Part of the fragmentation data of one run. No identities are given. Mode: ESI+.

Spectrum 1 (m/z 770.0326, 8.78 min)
766.523 ... 100
175.139 ... 58
767.026 ... 58
117.096 ... 56
233.178 ... 34
157.127 ... 31
766.021 ... 24
767.497 ... 24
115.081 ... 24
389.259 ... 20
447.293 ... 20
651.398 ... 18
593.354 ... 16
505.340 ... 15
99.086 ... 15
710.434 ... 12
563.370 ... 12
87.049 ... 11
118.100 ... 11
177.118 ... 11
371.243 ... 11
747.822 ... 10
535.310 ... 10
718.805 ... 10
166.134 ... 10
103.042 ... 10
665.440 ... 10
709.433 ... 10
133.092 ... 10
147.109 ... 9
361.185 ... 9
147.070 ... 9
768.511 ... 9
291.222 ... 8
419.233 ... 8
186.130 ... 8

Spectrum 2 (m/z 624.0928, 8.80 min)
622.027 ... 100
175.135 ... 40
621.411 ... 36
447.298 ... 33
389.250 ... 31
611.361 ... 30
117.095 ... 30
133.090 ... 25
89.066 ... 25
115.080 ... 24
563.378 ... 22
491.310 ... 21
331.216 ... 19
505.340 ... 19
437.236 ... 16
371.246 ... 16
405.246 ... 15
157.126 ... 15
188.107 ... 14
462.279 ... 14
607.398 ... 13
521.331 ... 12
495.277 ... 12
506.343 ... 12
313.200 ... 11
433.274 ... 11
549.342 ... 11
87.048 ... 11
520.330 ... 11
419.263 ... 11
597.345 ... 11
477.305 ... 11
177.117 ... 11

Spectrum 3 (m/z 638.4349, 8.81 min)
117.096 ... 100
447.296 ... 58
389.252 ... 55
175.136 ... 48
89.066 ... 44
505.335 ... 40
597.342 ... 38
115.081 ... 37
133.090 ... 36
563.378 ... 35
621.422 ... 34
233.178 ... 30
331.212 ... 29
313.202 ... 27
481.265 ... 27
539.306 ... 27
542.337 ... 25
484.297 ... 25
99.085 ... 24
157.126 ... 23
177.116 ... 23
448.293 ... 22
397.232 ... 21
157.108 ... 20
629.401 ... 20
564.384 ... 18
390.255 ... 18
635.419 ... 18
426.254 ... 17
489.320 ... 17
144.082 ... 15

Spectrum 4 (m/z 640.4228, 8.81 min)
640.419 ... 100
117.097 ... 13
447.294 ... 11
389.251 ... 10
505.337 ... 9
175.137 ... 7
621.422 ... 6
563.376 ... 5
144.082 ... 5
481.262 ... 5
331.215 ... 5
597.350 ... 4
133.090 ... 4
638.396 ... 4
455.277 ... 4
539.300 ... 4
115.080 ... 4
99.086 ... 4
313.200 ... 4
177.119 ... 4
397.232 ... 4
87.049 ... 4
426.248 ... 3
233.175 ... 3
513.314 ... 3
513.818 ... 3
638.723 ... 3
339.192 ... 3
542.838 ... 3
157.126 ... 3
186.128 ... 3
371.242 ... 3
637.390 ... 3
433.236 ... 3
390.257 ... 3

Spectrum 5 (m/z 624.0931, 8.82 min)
622.031 ... 100
117.096 ... 60
447.293 ... 50
389.251 ... 42
133.090 ... 38
175.137 ... 35
563.379 ... 33
621.416 ... 33
505.335 ... 29
233.179 ... 29
611.364 ... 28
553.321 ... 25
313.202 ... 24
491.309 ... 22
177.115 ... 21
89.065 ... 21
115.080 ... 20
549.356 ... 20
437.236 ... 20
144.082 ... 19
331.213 ... 17
622.422 ... 16
433.273 ... 16
462.279 ... 14
157.127 ... 14
166.094 ... 13
448.297 ... 13
540.003 ... 13
99.086 ... 12
371.244 ... 12
491.812 ... 11

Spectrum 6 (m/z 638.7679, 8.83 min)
117.096 ... 100
447.293 ... 63
505.337 ... 61
389.252 ... 53
175.138 ... 53
481.264 ... 44
133.090 ... 34
99.085 ... 28
597.353 ... 26
635.418 ... 25
563.382 ... 24
539.307 ... 24
331.212 ... 23
371.238 ... 22
186.130 ... 22
313.201 ... 22
600.387 ... 21
157.110 ... 21
157.130 ... 21
455.272 ... 20
177.117 ... 19
621.423 ... 18
564.379 ... 18
233.178 ... 17
115.080 ... 17
484.292 ... 17
87.051 ... 16
166.097 ... 16
390.256 ... 16
513.315 ... 15
622.420 ... 15
542.340 ... 15
429.285 ... 15
455.780 ... 15
635.910 ... 15
630.407 ... 15

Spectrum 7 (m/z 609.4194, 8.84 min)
117.096 ... 100
389.254 ... 99
447.295 ... 72
505.336 ... 72
133.091 ... 65
175.138 ... 56
393.211 ... 55
563.379 ... 45
233.181 ... 42
177.116 ... 41
89.066 ... 37
313.203 ... 33
498.307 ... 32
115.082 ... 32
433.276 ... 31
157.129 ... 31
99.085 ... 30
331.213 ... 29
371.242 ... 29
567.338 ... 27
606.058 ... 27
469.287 ... 27
535.352 ... 25
87.051 ... 22
144.080 ... 20
479.281 ... 20

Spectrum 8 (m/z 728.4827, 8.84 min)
728.482 ... 100
117.096 ... 7
175.138 ... 5
621.383 ... 4
447.258 ... 4
447.296 ... 4
389.249 ... 4
505.307 ... 3
563.344 ... 3
505.333 ... 3
117.060 ... 3
679.431 ... 3
186.127 ... 3
233.179 ... 3
157.128 ... 3
389.218 ... 2
99.086 ... 2
703.796 ... 2
313.201 ... 2
680.436 ... 2
622.387 ... 2
331.213 ... 2
157.110 ... 2
699.475 ... 1
273.191 ... 1
133.090 ... 1
448.296 ... 1
115.080 ... 1
506.338 ... 1
371.237 ... 1
448.261 ... 1
564.341 ... 1
699.973 ... 1
233.144 ... 1
704.131 ... 1
175.099 ... 1

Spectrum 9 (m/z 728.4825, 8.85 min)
728.483 ... 100
117.096 ... 7
175.138 ... 5
389.254 ... 5
447.292 ... 4
563.343 ... 4
505.337 ... 4
117.059 ... 3
186.128 ... 3
505.303 ... 3
447.257 ... 3
621.390 ... 3
157.125 ... 2
389.217 ... 2
679.424 ... 2
331.212 ... 2
115.080 ... 2
313.201 ... 2
233.180 ... 2
699.477 ... 2
699.976 ... 2
99.087 ... 2
703.799 ... 2
448.300 ... 2
371.242 ... 1
331.178 ... 1
87.049 ... 1
215.149 ... 1
503.324 ... 1
175.100 ... 1
177.121 ... 1
487.325 ... 1
233.142 ... 1
255.158 ... 1
448.267 ... 1
506.301 ... 1

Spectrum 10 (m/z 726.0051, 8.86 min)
117.096 ... 100
175.137 ... 85
505.303 ... 58
722.492 ... 52
447.296 ... 51
117.060 ... 46
389.250 ... 45
621.391 ... 44
447.263 ... 44
389.220 ... 43
233.179 ... 42
679.422 ... 38
186.128 ... 37
563.339 ... 36
699.480 ... 32
699.986 ... 31
108.091 ... 25
115.082 ... 25
157.125 ... 25
331.210 ... 24
87.050 ... 24
722.998 ... 23
563.380 ... 23
99.086 ... 22
157.108 ... 21
313.200 ... 19
255.159 ... 18
564.346 ... 17
448.265 ... 16
703.791 ... 16
331.175 ... 16
704.128 ... 16
215.151 ... 15
81.036 ... 15
175.100 ... 14
506.305 ... 13

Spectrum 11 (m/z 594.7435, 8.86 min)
447.290 ... 100
117.096 ... 99
389.250 ... 73
505.335 ... 47
175.138 ... 46
581.355 ... 40
563.379 ... 39
233.176 ... 39
133.092 ... 36
313.201 ... 36
349.188 ... 29
371.246 ... 29
99.089 ... 27
491.319 ... 25
506.341 ... 25
521.338 ... 23
89.067 ... 23
177.118 ... 22
465.271 ... 22
331.212 ... 21
115.080 ... 19
390.260 ... 19
157.128 ... 18
564.373 ... 18
407.224 ... 18
449.280 ... 18
118.101 ... 18
591.385 ... 18
591.885 ... 18
537.325 ... 17

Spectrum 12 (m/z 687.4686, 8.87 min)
117.096 ... 100
133.091 ... 89
175.137 ... 79
99.086 ... 59
349.185 ... 48
115.081 ... 47
177.117 ... 46
157.127 ... 39
683.417 ... 37
684.446 ... 37
233.181 ... 34
87.051 ... 32
667.427 ... 31
447.292 ... 30
595.368 ... 29
393.210 ... 27
623.394 ... 27
421.243 ... 24
89.065 ... 24
449.277 ... 24
405.252 ... 24
505.317 ... 24
377.216 ... 23
629.760 ... 23
637.413 ... 23
454.292 ... 22
363.202 ... 22
463.292 ... 21
551.338 ... 21
411.257 ... 21
579.370 ... 21
144.084 ... 21
188.106 ... 21
597.344 ... 20
629.422 ... 20

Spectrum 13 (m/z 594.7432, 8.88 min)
117.096 ... 100
447.291 ... 90
389.249 ... 64
133.090 ... 63
505.329 ... 61
175.137 ... 49
581.348 ... 48
563.375 ... 47
349.184 ... 44
89.066 ... 44
465.268 ... 35
313.201 ... 32
331.209 ... 30
407.225 ... 29
506.336 ... 26
99.087 ... 26
177.115 ... 25
157.127 ... 25
476.295 ... 23
233.179 ... 21
448.302 ... 21
371.238 ... 21
115.079 ... 21
144.082 ... 20
87.049 ... 19
592.131 ... 19
476.798 ... 19
505.825 ... 19
418.255 ... 18
523.311 ... 18
81.036 ... 18
477.302 ... 17

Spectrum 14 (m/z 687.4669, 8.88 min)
117.096 ... 100
133.091 ... 90
175.138 ... 70
115.080 ... 46
389.255 ... 43
144.082 ... 42
157.128 ... 37
629.757 ... 37
89.066 ... 29
449.271 ... 29
629.413 ... 28
684.463 ... 26
233.177 ... 26
99.085 ... 24
177.118 ... 24
505.335 ... 23
565.354 ... 22
405.250 ... 21
669.406 ... 21
623.405 ... 21
437.240 ... 21
637.412 ... 20
447.289 ... 20
349.182 ... 20
655.390 ... 19
651.430 ... 19
553.320 ... 19
313.199 ... 18
684.110 ... 18
653.410 ... 18

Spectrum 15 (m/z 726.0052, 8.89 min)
722.496 ... 100
175.137 ... 69
117.096 ... 49
722.995 ... 41
157.126 ... 29
233.179 ... 28
99.086 ... 27
115.081 ... 26
621.386 ... 26
505.328 ... 25
447.266 ... 25
117.060 ... 24
505.306 ... 23
563.372 ... 22
157.109 ... 21
563.343 ... 19
699.987 ... 18
108.091 ... 18
699.482 ... 17
721.993 ... 17
679.422 ... 17
389.256 ... 16
389.216 ... 16
371.243 ... 16
723.490 ... 15
674.106 ... 15
291.220 ... 14
186.125 ... 14
137.113 ... 14
703.461 ... 14
313.204 ... 13
133.090 ... 11
622.391 ... 10
674.441 ... 10
387.242 ... 10
87.050 ... 9

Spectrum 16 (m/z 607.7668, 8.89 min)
447.294 ... 100
117.096 ... 89
389.253 ... 77
605.724 ... 77
175.137 ... 76
605.388 ... 72
505.336 ... 66
393.211 ... 63
313.204 ... 55
331.210 ... 54
509.298 ... 52
563.374 ... 45
133.092 ... 32
382.228 ... 32
115.081 ... 30
353.205 ... 30
606.062 ... 30
411.255 ... 29
567.335 ... 29
166.094 ... 28
371.246 ... 28
177.117 ... 28
233.178 ... 27
87.048 ... 24
527.328 ... 24
394.222 ... 23
440.773 ... 23
568.344 ... 23
469.292 ... 23
440.272 ... 23
487.323 ... 21
157.105 ... 21

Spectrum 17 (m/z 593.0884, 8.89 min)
447.295 ... 100
117.096 ... 85
389.249 ... 74
563.373 ... 66
349.185 ... 51
505.329 ... 50
581.354 ... 47
591.382 ... 39
175.138 ... 38
133.090 ... 38
313.197 ... 31
523.307 ... 30
407.226 ... 30
331.209 ... 28
476.294 ... 27
99.087 ... 26
157.126 ... 26
371.242 ... 25
590.714 ... 24
89.065 ... 24
233.178 ... 22
506.338 ... 22
389.737 ... 22
465.270 ... 21
534.341 ... 21
390.252 ... 20
144.081 ... 19
115.083 ... 19

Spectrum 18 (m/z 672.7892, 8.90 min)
670.457 ... 100
670.959 ... 72
669.444 ... 21
133.091 ... 16
669.949 ... 15
175.138 ... 12
117.097 ... 12
99.085 ... 7
115.079 ... 7
89.065 ... 7
177.117 ... 6
447.289 ... 6
637.412 ... 5
389.252 ... 5
157.128 ... 5
391.232 ... 5
505.338 ... 4
609.385 ... 4
579.365 ... 4
463.290 ... 4
349.185 ... 4
639.395 ... 4
670.104 ... 4
197.120 ... 4
221.142 ... 4
615.079 ... 4
419.260 ... 3
521.328 ... 3
87.050 ... 3
188.106 ... 3
669.766 ... 3
667.431 ... 3
535.342 ... 3
565.359 ... 3
507.319 ... 3

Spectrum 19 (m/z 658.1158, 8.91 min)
117.096 ... 100
133.090 ... 95
175.138 ... 68
233.179 ... 56
389.255 ... 46
655.435 ... 44
447.293 ... 38
177.116 ... 37
89.066 ... 36
655.091 ... 36
654.760 ... 34
523.309 ... 32
115.080 ... 32
157.128 ... 31
377.216 ... 30
449.277 ... 28
563.374 ... 28
623.400 ... 27
99.087 ... 27
637.415 ... 27
593.389 ... 27
653.406 ... 26
595.366 ... 26
639.390 ... 25
505.335 ... 24
151.087 ... 24
144.083 ... 23
191.132 ... 23
551.338 ... 23
371.238 ... 23
521.325 ... 22
493.300 ... 21
391.232 ... 21

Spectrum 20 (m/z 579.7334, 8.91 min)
117.096 ... 100
447.295 ... 97
389.253 ... 90
313.201 ... 66
505.332 ... 65
175.139 ... 60
331.210 ... 58
99.085 ... 44
563.375 ... 44
233.178 ... 43
133.092 ... 39
363.204 ... 37
454.282 ... 36
421.243 ... 32
305.160 ... 32
537.331 ... 32
512.326 ... 31
479.284 ... 29
157.125 ... 28
371.246 ... 27
186.130 ... 26
81.037 ... 25
390.253 ... 23
177.115 ... 23
483.303 ... 22
445.277 ... 22
157.108 ... 22
454.784 ... 20

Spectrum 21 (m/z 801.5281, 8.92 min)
801.528 ... 100
117.096 ... 7
175.137 ... 5
389.253 ... 4
186.128 ... 4
709.434 ... 3
505.337 ... 3
233.179 ... 3
447.298 ... 3
419.225 ... 3
651.393 ... 3
593.355 ... 3
767.475 ... 3
477.268 ... 3
563.376 ... 3
157.108 ... 3
331.213 ... 3
103.044 ... 2
361.185 ... 2
115.080 ... 2
157.126 ... 2
215.149 ... 2
99.086 ... 2
313.200 ... 2
87.050 ... 2
535.306 ... 2
621.416 ... 1
176.141 ... 1
768.480 ... 1
81.037 ... 1
710.436 ... 1
177.123 ... 1
594.355 ... 1
679.472 ... 1
172.096 ... 1
147.070 ... 1

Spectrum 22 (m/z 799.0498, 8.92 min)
175.137 ... 100
117.096 ... 90
233.180 ... 65
389.251 ... 50
795.535 ... 41
535.309 ... 39
99.086 ... 39
186.128 ... 38
447.291 ... 38
157.126 ... 38
796.521 ... 37
505.334 ... 35
651.392 ... 35
115.079 ... 34
709.434 ... 33
621.418 ... 32
767.490 ... 30
563.375 ... 29
87.050 ... 27
157.107 ... 27
419.224 ... 26
796.851 ... 26
593.354 ... 24
103.043 ... 24
205.112 ... 23
710.433 ... 23
313.202 ... 21
477.267 ... 21
331.211 ... 18
291.219 ... 17
108.091 ... 17
796.185 ... 16
361.186 ... 16
215.147 ... 14
81.037 ... 14
147.070 ... 13

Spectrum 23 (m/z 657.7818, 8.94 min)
117.097 ... 100
175.137 ... 47
133.091 ... 42
177.116 ... 34
447.292 ... 32
115.081 ... 29
505.334 ... 29
595.370 ... 29
655.429 ... 27
389.252 ... 27
89.065 ... 27
157.126 ... 26
166.093 ... 22
579.368 ... 21
433.277 ... 20
477.305 ... 19
393.213 ... 18
87.050 ... 18
563.366 ... 18
655.084 ... 18
654.759 ... 18
233.176 ... 17
593.392 ... 17
581.348 ... 17
374.234 ... 17
463.292 ... 16
391.233 ... 16
221.142 ... 15
621.416 ... 15
654.414 ... 15
449.276 ... 15
535.349 ... 15

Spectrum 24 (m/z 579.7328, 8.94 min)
447.293 ... 100
117.095 ... 91
389.253 ... 90
299.143 ... 90
505.337 ... 65
537.326 ... 63
563.378 ... 62
331.210 ... 47
313.203 ... 46
133.090 ... 46
363.201 ... 45
421.242 ... 41
175.137 ... 41
576.379 ... 40
177.117 ... 36
396.245 ... 35
89.065 ... 31
429.283 ... 31
87.048 ... 29
479.280 ... 28
233.177 ... 28
454.277 ... 24
305.158 ... 23
115.079 ... 23
157.125 ... 22
448.302 ... 21
255.156 ... 20
483.308 ... 20
99.085 ... 19

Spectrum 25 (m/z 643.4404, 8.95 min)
117.096 ... 100
175.137 ... 55
157.128 ... 54
640.415 ... 44
133.090 ... 39
115.080 ... 35
463.287 ... 34
391.233 ... 34
505.334 ... 31
637.419 ... 31
89.066 ... 29
477.303 ... 28
389.249 ... 28
99.085 ... 27
579.370 ... 26
609.379 ... 26
641.091 ... 25
233.179 ... 24
435.256 ... 24
447.283 ... 23
551.343 ... 23
519.331 ... 23
641.428 ... 22
419.264 ... 22
393.208 ... 22
177.116 ... 21
593.381 ... 21
191.133 ... 21
349.183 ... 20
479.279 ... 20
405.249 ... 20
640.076 ... 20
291.223 ... 20
565.357 ... 20
374.231 ... 20

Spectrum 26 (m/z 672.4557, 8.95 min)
670.458 ... 100
669.445 ... 33
117.096 ... 26
133.091 ... 21
175.138 ... 16
669.949 ... 16
505.337 ... 15
99.086 ... 14
389.251 ... 13
563.374 ... 11
447.295 ... 11
177.116 ... 10
115.080 ... 10
669.768 ... 10
157.126 ... 9
313.202 ... 8
641.365 ... 8
331.210 ... 8
390.221 ... 8
621.419 ... 7
186.129 ... 7
670.708 ... 7
669.105 ... 7
525.289 ... 7
477.291 ... 7
651.438 ... 7
535.339 ... 6
583.331 ... 6
637.416 ... 6
233.176 ... 6
506.301 ... 6
491.313 ... 6
448.301 ... 6
87.050 ... 6
437.236 ... 6
593.871 ... 5

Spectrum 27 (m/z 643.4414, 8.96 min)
175.137 ... 100
117.096 ... 87
133.091 ... 78
640.417 ... 58
99.085 ... 53
89.065 ... 52
447.292 ... 50
87.050 ... 46
115.080 ... 45
505.332 ... 41
405.251 ... 37
349.187 ... 37
507.314 ... 37
157.127 ... 35
389.258 ... 34
177.115 ... 34
491.318 ... 33
377.217 ... 31
433.276 ... 31
623.396 ... 28
639.390 ... 28
233.177 ... 27
609.379 ... 26
347.206 ... 25
593.389 ... 25
361.220 ... 25
313.202 ... 25
535.342 ... 25
435.260 ... 24
463.286 ... 24
563.377 ... 24
611.370 ... 24

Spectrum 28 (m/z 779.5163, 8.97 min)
779.515 ... 100
117.096 ... 8
175.137 ... 7
505.337 ... 5
233.178 ... 5
723.451 ... 5
447.294 ... 5
389.252 ... 4
99.086 ... 4
186.128 ... 4
491.285 ... 4
433.241 ... 4
157.128 ... 4
115.081 ... 3
665.406 ... 3
607.371 ... 3
563.376 ... 3
331.210 ... 2
375.199 ... 2
103.044 ... 2
448.294 ... 2
157.107 ... 2
313.202 ... 2
549.320 ... 2
737.493 ... 2
179.103 ... 2
621.414 ... 2
215.149 ... 2
679.466 ... 2
161.086 ... 2
431.289 ... 1
390.256 ... 1
750.516 ... 1
699.988 ... 1
738.496 ... 1
273.188 ... 1

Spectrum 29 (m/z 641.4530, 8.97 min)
117.096 ... 100
133.092 ... 82
175.135 ... 73
389.251 ... 56
177.116 ... 55
89.065 ... 54
447.293 ... 48
639.401 ... 40
505.333 ... 36
87.051 ... 35
563.374 ... 34
607.397 ... 33
115.080 ... 32
549.356 ... 30
144.081 ... 29
377.219 ... 27
477.301 ... 27
433.279 ... 26
593.384 ... 26
609.382 ... 26
638.375 ... 26
521.329 ... 25
157.126 ... 25
463.291 ... 25
611.366 ... 25
639.742 ... 24
331.206 ... 24
419.265 ... 24
520.327 ... 23

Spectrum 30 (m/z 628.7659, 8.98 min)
117.096 ... 100
175.138 ... 66
625.405 ... 63
133.092 ... 55
89.066 ... 44
505.331 ... 44
115.081 ... 44
177.117 ... 41
447.296 ... 40
625.756 ... 38
331.106 ... 35
593.388 ... 35
623.400 ... 35
99.084 ... 31
405.252 ... 31
233.179 ... 31
87.050 ... 30
391.234 ... 29
449.275 ... 28
377.215 ... 28
507.317 ... 27
563.378 ... 26
595.363 ... 25
419.261 ... 23
477.300 ... 23
389.252 ... 22
621.407 ... 22
463.289 ... 22
197.119 ... 22
435.260 ... 22

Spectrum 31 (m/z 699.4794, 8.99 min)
699.479 ... 100
447.295 ... 8
117.096 ... 7
389.254 ... 7
505.336 ... 7
563.379 ... 6
679.460 ... 4
621.419 ... 4
175.137 ... 4
157.109 ... 3
233.179 ... 3
331.211 ... 3
371.243 ... 2
313.202 ... 2
186.128 ... 2
99.086 ... 2
564.380 ... 2
448.298 ... 2
680.464 ... 2
506.339 ... 2
390.256 ... 2
157.124 ... 2
622.424 ... 1
81.037 ... 1
215.150 ... 1
115.080 ... 1
429.285 ... 1
503.322 ... 1
696.474 ... 1
87.050 ... 1
291.221 ... 1
133.091 ... 1
255.161 ... 1
445.279 ... 1
674.441 ... 1
619.406 ... 1

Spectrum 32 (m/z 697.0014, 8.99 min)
117.096 ... 100
447.294 ... 84
175.136 ... 72
505.336 ... 62
389.253 ... 57
563.376 ... 50
621.421 ... 46
679.463 ... 40
331.211 ... 32
233.179 ... 31
157.127 ... 29
186.128 ... 25
313.203 ... 25
506.338 ... 21
622.420 ... 20
390.255 ... 18
371.244 ... 16
291.219 ... 16
448.297 ... 15
81.037 ... 15
115.080 ... 14
693.787 ... 14
680.466 ... 13
157.109 ... 13
564.386 ... 12
561.358 ... 11
99.086 ... 11
177.120 ... 11
255.158 ... 10
694.117 ... 10
503.320 ... 10
674.440 ... 9
108.093 ... 9
234.179 ... 8
197.118 ... 8
545.364 ... 8

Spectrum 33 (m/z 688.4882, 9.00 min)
117.096 ... 100
389.254 ... 96
175.137 ... 88
505.338 ... 76
447.295 ... 73
563.376 ... 56
621.415 ... 46
157.127 ... 46
679.461 ... 42
233.178 ... 42
99.086 ... 35
115.080 ... 34
371.248 ... 30
331.216 ... 28
506.340 ... 27
313.202 ... 26
564.384 ... 26
87.050 ... 23
255.159 ... 21
448.299 ... 19
133.090 ... 19
685.453 ... 17
108.091 ... 17
487.327 ... 16
622.426 ... 16
291.219 ... 16
685.396 ... 15
157.108 ... 15
561.365 ... 14
680.463 ... 14
684.966 ... 14
81.037 ... 14
137.112 ... 13
429.285 ... 13
630.747 ... 13
387.239 ... 13

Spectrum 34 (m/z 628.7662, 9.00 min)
117.096 ... 100
389.252 ... 77
133.091 ... 59
175.137 ... 57
625.401 ... 55
447.294 ... 51
505.338 ... 47
115.081 ... 45
157.126 ... 41
563.376 ... 40
621.415 ... 36
233.178 ... 34
393.214 ... 31
99.086 ... 30
349.188 ... 30
313.198 ... 29
89.065 ... 28
177.119 ... 27
463.288 ... 27
433.276 ... 27
593.390 ... 26
375.238 ... 26
607.403 ... 26
625.744 ... 25
509.297 ... 24
144.082 ... 23
579.374 ... 23
626.420 ... 23

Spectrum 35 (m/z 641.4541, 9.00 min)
639.406 ... 100
117.095 ... 86
175.137 ... 82
389.254 ... 78
447.294 ... 78
133.092 ... 76
505.337 ... 72
563.379 ... 67
621.418 ... 55
233.177 ... 54
144.082 ... 47
611.361 ... 45
99.086 ... 45
157.125 ... 45
437.236 ... 44
313.203 ... 44
553.319 ... 43
549.355 ... 40
520.326 ... 38
404.240 ... 34
491.312 ... 34
448.297 ... 34
638.716 ... 32
115.080 ... 31
87.050 ... 31
607.399 ... 30
615.406 ... 29
506.341 ... 28
89.066 ... 28
495.279 ... 27
639.745 ... 27
177.122 ... 27
615.743 ... 26
639.051 ... 26
331.213 ... 25
639.655 ... 25

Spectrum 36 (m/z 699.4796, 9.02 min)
699.480 ... 100
117.096 ... 8
447.295 ... 8
389.253 ... 7
505.336 ... 6
563.378 ... 5
621.421 ... 5
175.138 ... 5
679.465 ... 4
186.129 ... 3
313.203 ... 3
331.213 ... 3
157.108 ... 2
99.087 ... 2
233.179 ... 2
448.296 ... 2
506.339 ... 2
371.242 ... 2
622.423 ... 2
157.127 ... 2
390.259 ... 2
680.466 ... 2
564.378 ... 2
81.037 ... 1
503.317 ... 1
115.081 ... 1
133.092 ... 1
87.050 ... 1
291.219 ... 1
561.362 ... 1
387.238 ... 1
89.066 ... 1
177.120 ... 1
255.161 ... 1
445.277 ... 1
696.471 ... 1

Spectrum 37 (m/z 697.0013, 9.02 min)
693.792 ... 100
117.096 ... 98
447.293 ... 92
175.137 ... 80
505.336 ... 78
389.255 ... 70
693.459 ... 68
694.124 ... 58
679.465 ... 49
563.378 ... 48
621.418 ... 46
186.129 ... 40
233.178 ... 38
157.126 ... 37
694.460 ... 34
157.108 ... 30
331.214 ... 28
448.301 ... 23
313.204 ... 20
506.335 ... 20
115.080 ... 19
99.086 ... 18
390.258 ... 16
291.221 ... 16
371.244 ... 15
622.424 ... 14
503.321 ... 14
564.381 ... 14
87.049 ... 14
680.469 ... 13
694.799 ... 13
445.278 ... 12
561.359 ... 12
108.091 ... 11
133.092 ... 10
255.162 ... 10

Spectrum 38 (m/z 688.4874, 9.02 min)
117.096 ... 100
175.138 ... 97
447.295 ... 76
389.254 ... 61
505.336 ... 57
563.375 ... 47
233.178 ... 42
157.127 ... 40
621.425 ... 34
115.082 ... 33
679.463 ... 30
99.086 ... 28
331.212 ... 25
133.091 ... 23
313.203 ... 23
177.119 ... 23
157.111 ... 19
448.301 ... 19
371.247 ... 17
108.091 ... 17
87.050 ... 16
685.461 ... 16
487.326 ... 15
81.039 ... 15
449.275 ... 15
506.337 ... 15
186.127 ... 14
595.366 ... 14
622.421 ... 14
391.234 ... 14
551.343 ... 14
89.065 ... 13
390.255 ... 13
255.161 ... 13
685.220 ... 13
561.364 ... 12

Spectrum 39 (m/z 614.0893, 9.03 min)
117.097 ... 100
611.396 ... 80
175.135 ... 71
611.893 ... 65
389.251 ... 65
447.291 ... 61
563.377 ... 48
133.091 ... 45
89.065 ... 41
505.336 ... 41
157.127 ... 34
612.401 ... 34
99.085 ... 32
115.080 ... 29
313.201 ... 29
177.117 ... 27
419.266 ... 26
611.068 ... 26
331.210 ... 24
87.050 ... 24
233.180 ... 22
355.075 ... 22
349.186 ... 22
144.080 ... 21
405.243 ... 20
477.308 ... 20
534.336 ... 19
523.315 ... 19
593.388 ... 19
581.354 ... 19
407.232 ... 18
448.295 ... 18

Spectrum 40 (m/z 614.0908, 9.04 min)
611.393 ... 100
117.096 ... 97
447.291 ... 86
505.336 ... 81
133.091 ... 77
389.251 ... 70
611.894 ... 66
175.139 ... 55
233.179 ... 48
89.065 ... 45
99.085 ... 40
177.117 ... 39
331.209 ... 38
563.372 ... 38
115.080 ... 35
87.051 ... 35
313.203 ... 35
581.352 ... 34
612.392 ... 33
157.109 ... 31
375.236 ... 30
448.300 ... 28
407.227 ... 27
611.065 ... 25
157.126 ... 25
285.015 ... 25
349.182 ... 25
144.081 ... 24
371.243 ... 23
564.389 ... 23
465.266 ... 22
356.073 ... 22
360.212 ... 22
355.071 ... 21

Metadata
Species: Mus musculus
Acquired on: impact
Sample: extract: 50% methanol; treatment: Trypanosoma cruzi infection (CL+Luc); infection phase: post; method: LC-MS C18 positive ESI, maXis Impact; latitude and longitude as deposited: 32.84 N, 117.26 W; time: day 64 post-infection; health: Chagas disease (infected); material: feces
